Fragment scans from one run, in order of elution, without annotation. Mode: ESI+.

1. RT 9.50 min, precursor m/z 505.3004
191.107 7;
319.168 3;
337.179 100;
338.180 21;
339.184 3;
355.186 3;
356.191 1;
378.198 1

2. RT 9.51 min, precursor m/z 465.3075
93.070 6;
95.049 20;
107.048 9;
133.102 15;
149.097 18;
151.113 95;
152.116 10;
159.082 5;
173.098 5;
185.097 8;
195.117 5;
197.133 5;
199.113 19;
211.113 12;
213.129 8;
225.130 6;
229.123 5;
237.128 5;
239.146 10;
241.125 6;
241.161 5;
251.180 6;
253.159 11;
255.140 10;
255.174 5;
263.179 5;
269.192 100;
270.195 21;
279.175 13;
281.190 16;
297.185 58;
298.189 12;
299.199 6;
369.243 10;
447.288 8;
465.301 65

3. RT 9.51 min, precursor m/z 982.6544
137.098 2;
151.113 8;
159.081 3;
161.097 2;
173.098 2;
177.092 2;
185.098 2;
201.092 1;
201.128 2;
211.114 2;
213.129 2;
227.145 2;
229.124 4;
237.130 2;
239.144 2;
241.122 2;
241.161 1;
251.182 3;
253.160 3;
255.139 3;
257.153 3;
269.191 16;
270.194 2;
279.175 5;
280.180 2;
287.202 2;
297.186 54;
298.188 10;
315.197 100;
316.199 19;
317.205 2;
447.290 3;
465.299 3;
483.310 29;
484.313 9;
505.294 3

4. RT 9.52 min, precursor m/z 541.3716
93.071 1;
95.048 2;
133.102 2;
151.113 9;
157.103 1;
161.095 1;
171.120 1;
195.118 5;
197.098 7;
198.100 1;
209.133 4;
211.150 1;
221.131 2;
223.115 4;
223.148 2;
227.145 1;
235.147 1;
237.128 19;
237.165 4;
238.131 2;
239.141 1;
241.126 2;
251.180 7;
252.184 2;
255.143 1;
261.170 2;
269.191 8;
279.176 100;
280.178 20;
297.188 16;
298.188 4;
339.195 2;
357.207 2;
447.292 1;
525.322 4

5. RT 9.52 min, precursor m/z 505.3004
191.106 5;
319.169 3;
337.178 100;
338.182 18;
339.186 2;
355.190 3;
378.203 1

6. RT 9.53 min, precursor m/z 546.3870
163.113 2;
171.082 1;
187.113 1;
191.108 2;
197.097 1;
207.119 2;
211.114 1;
223.114 2;
225.076 1;
225.127 3;
237.131 2;
239.178 1;
249.168 1;
251.145 1;
253.120 1;
267.177 4;
268.178 1;
277.159 2;
279.175 1;
280.176 3;
281.181 2;
285.187 3;
295.170 14;
296.175 2;
313.181 100;
314.185 24;
315.189 2;
321.183 3;
331.192 2;
337.179 4;
379.185 1;
487.286 3;
505.294 8;
506.297 3;
529.352 3;
530.353 1

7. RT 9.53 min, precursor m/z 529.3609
121.102 8;
159.118 7;
161.097 7;
163.110 9;
173.098 8;
181.104 7;
193.098 8;
197.097 9;
207.118 19;
209.104 10;
211.066 10;
211.114 11;
221.132 9;
223.111 15;
223.154 7;
225.128 9;
227.106 14;
235.109 9;
249.168 9;
251.143 13;
257.147 7;
267.178 16;
269.186 7;
277.159 10;
279.172 9;
283.169 7;
293.155 9;
295.171 36;
296.176 9;
297.191 23;
313.181 100;
314.181 17;
315.197 17;
321.185 14;
331.186 9;
487.281 7

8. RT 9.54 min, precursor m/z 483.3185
95.049 7;
109.102 6;
133.103 9;
151.113 31;
159.082 14;
161.097 15;
173.097 12;
177.093 8;
195.119 6;
199.113 6;
201.127 8;
209.136 10;
211.113 17;
213.129 9;
215.109 8;
219.139 9;
225.127 8;
227.146 8;
237.128 9;
239.144 8;
241.125 11;
251.180 15;
253.161 12;
255.139 8;
257.155 8;
269.191 26;
270.195 6;
279.175 21;
280.179 6;
281.190 7;
287.202 6;
297.186 100;
298.190 23;
299.195 6;
315.196 78;
316.200 16

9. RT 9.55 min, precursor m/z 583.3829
102.091 56;
189.145 4;
191.112 7;
216.138 8;
234.155 11;
252.137 5;
260.126 8;
261.132 7;
262.147 9;
278.143 32;
279.177 6;
280.156 100;
281.160 14;
283.266 5;
295.168 12;
297.189 6;
298.169 8;
313.177 12;
334.205 5;
335.203 6;
336.218 39;
337.220 6;
352.214 6;
353.217 5;
354.233 22;
392.273 6;
394.227 5;
396.235 30;
409.270 9;
410.273 8;
423.289 7;
446.326 5;
506.337 7;
508.369 8;
521.391 18;
522.414 6

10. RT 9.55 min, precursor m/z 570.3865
88.075 100;
89.079 6;
91.055 2;
102.090 4;
133.103 2;
147.115 2;
159.079 2;
161.098 5;
171.124 3;
173.106 2;
173.136 3;
181.108 3;
197.130 3;
209.129 2;
211.112 3;
224.117 3;
237.124 2;
239.172 3;
241.186 2;
247.125 2;
255.180 2;
267.179 12;
269.189 3;
277.157 3;
295.171 20;
297.190 11;
309.130 2;
313.183 7;
315.196 4;
317.202 2;
329.192 5;
338.182 2;
339.172 6;
356.216 3;
357.188 28;
505.304 9

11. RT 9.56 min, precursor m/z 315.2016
107.084 9;
109.101 21;
119.086 12;
121.101 10;
123.042 12;
123.081 22;
135.083 12;
137.095 14;
145.102 11;
147.119 10;
157.104 13;
161.132 10;
163.115 7;
165.091 8;
173.096 13;
173.132 9;
175.113 9;
179.108 14;
201.131 8;
203.145 9;
209.132 11;
213.128 8;
219.136 15;
227.144 11;
237.130 9;
239.145 9;
241.120 8;
241.194 10;
251.181 9;
255.138 9;
257.154 10;
269.190 16;
279.177 12;
287.201 13;
297.186 100;
298.191 26

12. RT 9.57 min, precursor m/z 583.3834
102.091 23;
103.096 5;
175.111 4;
188.151 6;
232.131 5;
234.152 11;
235.131 4;
237.136 4;
237.149 6;
244.134 4;
260.135 4;
262.142 12;
263.132 4;
278.142 21;
279.172 9;
280.155 100;
281.142 12;
295.165 12;
298.159 8;
298.194 7;
313.183 23;
317.188 4;
334.200 9;
336.217 24;
337.196 4;
337.220 4;
340.171 4;
352.216 6;
354.231 33;
394.219 11;
396.239 32;
409.268 11;
410.279 5;
508.365 12;
521.391 25;
522.392 10

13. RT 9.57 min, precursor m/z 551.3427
81.070 1;
88.076 16;
89.076 1;
177.116 2;
314.194 1;
315.194 1;
335.161 6;
336.162 2;
353.111 1;
353.173 100;
354.180 18;
355.182 1;
537.436 1;
549.308 5

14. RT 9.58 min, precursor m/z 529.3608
123.077 6;
163.111 9;
173.098 7;
183.115 5;
197.096 10;
207.119 7;
209.097 6;
211.065 7;
211.115 8;
217.123 5;
225.128 8;
227.109 9;
235.113 6;
235.148 5;
239.106 8;
239.144 11;
241.159 6;
249.164 10;
251.143 21;
253.121 4;
263.149 7;
265.160 9;
267.176 21;
269.154 10;
277.159 10;
285.190 7;
293.156 11;
295.171 30;
296.176 7;
313.179 100;
313.220 11;
314.183 19;
321.181 12;
337.176 7;
487.281 8;
527.344 6

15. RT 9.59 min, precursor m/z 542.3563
95.048 2;
133.102 2;
151.113 10;
157.104 1;
159.082 1;
171.118 2;
175.113 1;
195.119 6;
197.098 8;
197.135 2;
203.143 1;
209.135 6;
210.138 1;
213.128 1;
223.114 3;
223.151 2;
237.130 21;
237.164 4;
238.132 4;
239.143 2;
241.122 1;
251.180 8;
252.184 2;
261.167 1;
269.191 8;
270.194 2;
279.176 100;
280.179 24;
281.183 2;
297.186 17;
298.188 5;
313.179 2;
339.195 2;
357.207 2;
447.287 1;
525.322 6

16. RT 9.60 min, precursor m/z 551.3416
88.076 11;
89.071 1;
297.178 1;
299.199 1;
313.192 1;
314.181 2;
315.188 1;
335.165 5;
337.162 1;
353.173 73;
353.225 3;
354.176 16;
355.179 3;
380.201 1;
489.288 3;
491.342 1;
549.323 7;
551.334 100

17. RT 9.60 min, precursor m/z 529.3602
159.084 6;
163.111 6;
173.096 13;
197.098 10;
207.117 9;
209.101 14;
211.065 10;
211.114 6;
221.133 7;
223.150 12;
225.135 6;
235.150 6;
239.116 6;
239.141 7;
249.166 10;
251.145 35;
252.154 8;
253.130 8;
253.159 11;
263.141 6;
265.164 7;
267.173 14;
268.176 7;
277.161 10;
283.170 10;
285.190 7;
293.153 11;
295.171 29;
296.172 7;
313.181 100;
314.184 21;
321.192 7;
337.180 13;
381.207 5;
487.277 14;
527.331 12

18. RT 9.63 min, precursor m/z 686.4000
123.081 26;
131.088 4;
173.098 7;
181.100 3;
219.121 4;
221.135 5;
223.113 4;
223.148 10;
233.134 4;
235.149 7;
247.150 9;
249.129 3;
251.144 15;
263.145 33;
264.147 5;
265.161 41;
266.166 5;
275.145 9;
281.156 12;
283.171 15;
293.155 100;
294.157 25;
311.164 27;
312.172 4;
325.180 3;
351.194 5;
381.207 46;
382.211 15;
433.238 11;
441.230 13;
442.228 3;
469.263 6;
521.287 11;
522.290 7;
529.276 15;
530.291 3

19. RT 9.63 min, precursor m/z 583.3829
102.093 3;
190.168 5;
216.141 3;
234.149 10;
244.134 9;
260.133 6;
262.145 10;
278.141 10;
279.176 15;
280.156 100;
280.191 9;
281.158 11;
298.169 13;
299.173 3;
311.155 4;
313.186 4;
314.189 3;
322.166 11;
325.211 7;
334.199 4;
336.215 30;
336.258 3;
337.229 4;
353.208 5;
354.232 4;
363.258 6;
396.235 23;
397.231 5;
409.272 11;
410.271 7;
423.287 9;
508.355 6;
521.398 18;
522.396 11;
581.406 7;
583.379 4

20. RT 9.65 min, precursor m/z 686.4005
109.064 3;
123.080 19;
173.097 10;
221.133 5;
223.117 4;
223.150 10;
233.137 3;
235.151 9;
247.149 6;
249.162 3;
251.144 17;
263.145 27;
264.148 4;
265.160 24;
266.162 5;
275.144 8;
276.148 3;
281.154 8;
283.170 12;
293.155 100;
294.159 20;
295.166 4;
311.164 20;
312.173 3;
351.196 6;
353.215 5;
381.207 40;
382.210 11;
433.240 7;
441.228 13;
442.234 3;
469.257 7;
521.288 11;
522.296 6;
529.282 13;
530.285 5

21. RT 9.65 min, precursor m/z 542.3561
95.049 2;
133.102 3;
151.113 11;
152.116 2;
157.103 2;
195.119 6;
197.097 9;
197.133 2;
198.100 1;
209.133 5;
211.113 2;
211.149 2;
213.131 2;
221.135 2;
223.114 4;
223.149 2;
225.074 2;
237.129 23;
237.164 3;
238.130 4;
239.144 2;
241.124 2;
251.181 9;
252.183 2;
255.141 1;
261.167 2;
269.192 8;
279.176 100;
280.179 24;
281.181 2;
297.186 21;
298.189 3;
339.195 2;
357.210 2;
447.288 2;
525.316 4

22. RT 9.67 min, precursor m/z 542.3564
95.049 2;
133.101 2;
147.121 2;
151.113 11;
152.118 2;
157.102 1;
175.114 1;
195.119 6;
196.122 2;
197.096 7;
203.144 2;
208.123 1;
209.134 4;
213.129 1;
221.133 2;
223.113 2;
223.148 3;
225.078 4;
237.129 17;
237.158 4;
238.131 3;
239.143 2;
241.124 2;
251.180 10;
253.196 2;
261.167 2;
269.192 9;
279.175 100;
280.179 21;
281.180 2;
297.187 20;
298.191 4;
339.195 1;
357.205 2;
525.322 4;
526.331 2

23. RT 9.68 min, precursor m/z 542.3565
95.048 3;
107.088 2;
133.104 2;
151.113 10;
177.097 2;
183.128 2;
195.119 5;
197.099 8;
198.102 2;
209.133 3;
211.112 1;
219.118 3;
221.132 2;
223.112 6;
223.146 2;
225.077 12;
235.147 2;
237.130 21;
237.161 4;
238.133 3;
241.126 2;
243.088 2;
251.182 12;
269.189 5;
270.196 3;
279.176 100;
280.180 28;
281.178 2;
297.187 15;
298.190 4;
313.183 2;
314.198 1;
355.222 2;
467.329 1;
525.322 7;
526.314 2

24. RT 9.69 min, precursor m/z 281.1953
109.103 13;
143.085 12;
155.086 30;
157.101 59;
157.127 8;
158.108 19;
169.100 16;
171.116 16;
179.085 7;
181.103 18;
182.110 12;
183.118 50;
184.127 6;
193.105 12;
195.118 18;
196.122 10;
197.099 16;
197.133 27;
199.114 9;
207.112 17;
208.122 13;
209.133 34;
211.113 12;
211.150 46;
212.158 7;
221.132 10;
223.150 36;
224.153 9;
225.131 22;
225.167 56;
226.166 9;
239.144 26;
251.189 11;
253.193 7;
263.180 44;
281.193 100

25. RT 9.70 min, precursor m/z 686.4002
107.053 4;
109.064 4;
123.081 17;
173.098 9;
221.133 7;
223.113 3;
223.149 11;
235.149 7;
247.150 7;
251.146 11;
252.150 3;
263.144 28;
264.147 6;
265.160 29;
266.165 7;
275.146 7;
281.155 8;
283.170 14;
284.172 3;
293.155 100;
294.158 23;
311.165 24;
312.167 5;
351.196 5;
353.207 3;
381.206 45;
382.209 12;
433.241 7;
434.240 3;
441.229 13;
442.234 4;
469.258 6;
521.289 14;
522.290 5;
529.279 17;
530.280 5

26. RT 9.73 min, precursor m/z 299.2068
109.063 15;
121.103 13;
133.096 11;
135.081 16;
137.096 11;
143.085 12;
145.103 19;
147.119 13;
151.113 12;
155.087 11;
157.102 27;
161.098 13;
161.134 24;
163.111 11;
171.121 27;
175.113 19;
177.092 12;
187.152 17;
203.104 18;
203.143 23;
211.149 31;
213.131 12;
215.108 19;
217.126 16;
223.151 33;
225.127 22;
225.167 32;
239.142 27;
239.179 27;
240.144 11;
243.144 28;
248.159 12;
263.182 22;
271.209 21;
281.192 100;
282.190 15

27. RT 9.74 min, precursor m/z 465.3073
107.049 32;
107.089 6;
109.101 14;
121.103 6;
133.101 8;
149.097 100;
150.100 11;
157.103 11;
161.099 9;
173.098 6;
177.093 11;
177.130 6;
185.097 10;
189.127 7;
195.120 11;
197.134 20;
199.113 44;
200.119 9;
209.133 9;
211.150 9;
215.143 6;
221.136 6;
225.130 16;
229.159 9;
237.161 7;
239.144 9;
241.162 6;
253.197 8;
255.176 12;
263.178 18;
271.207 19;
281.192 65;
282.192 22;
299.202 29;
300.211 6;
463.305 12

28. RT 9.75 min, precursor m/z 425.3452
71.089 1;
109.101 3;
121.102 2;
134.099 2;
148.110 3;
149.096 2;
149.136 2;
166.125 2;
167.109 4;
175.148 2;
176.110 6;
177.166 1;
191.184 1;
194.118 16;
195.122 3;
204.102 2;
205.200 1;
212.129 4;
217.196 1;
222.114 100;
223.117 15;
224.122 3;
240.124 64;
241.128 7;
278.176 90;
278.226 3;
279.180 10;
280.186 2;
296.186 17;
297.190 2;
334.240 2;
408.307 11;
409.312 2;
423.322 4;
423.385 3;
425.350 4

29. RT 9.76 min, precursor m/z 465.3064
107.049 22;
109.101 4;
123.083 5;
149.097 79;
150.102 8;
157.103 5;
161.096 5;
167.107 4;
173.098 9;
177.094 8;
183.119 4;
185.097 5;
195.117 4;
197.134 8;
199.114 28;
199.141 4;
209.136 4;
211.148 5;
215.143 5;
221.133 8;
225.129 13;
229.165 6;
237.165 8;
239.144 16;
239.172 5;
241.159 4;
253.196 8;
255.176 6;
263.181 9;
271.207 12;
281.190 43;
282.195 9;
299.202 19;
300.205 5;
463.305 18;
465.300 100

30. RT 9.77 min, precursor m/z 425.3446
109.102 1;
113.134 1;
121.103 3;
134.098 1;
148.114 2;
149.098 2;
166.124 2;
167.105 3;
176.108 5;
177.110 2;
191.181 2;
194.118 12;
195.119 1;
204.103 2;
212.132 4;
217.198 1;
219.211 1;
222.115 100;
223.118 17;
224.120 1;
240.125 54;
241.127 9;
278.178 67;
279.179 13;
296.188 21;
297.194 3;
334.254 1;
335.244 1;
408.308 12;
409.310 2;
423.331 3;
423.411 1;
425.347 1

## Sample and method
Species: Euphorbia myrsinites
MS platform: Maxis II q-TOF
Preparation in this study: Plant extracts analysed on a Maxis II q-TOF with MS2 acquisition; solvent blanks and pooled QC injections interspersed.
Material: stem
Title: Various plant parts
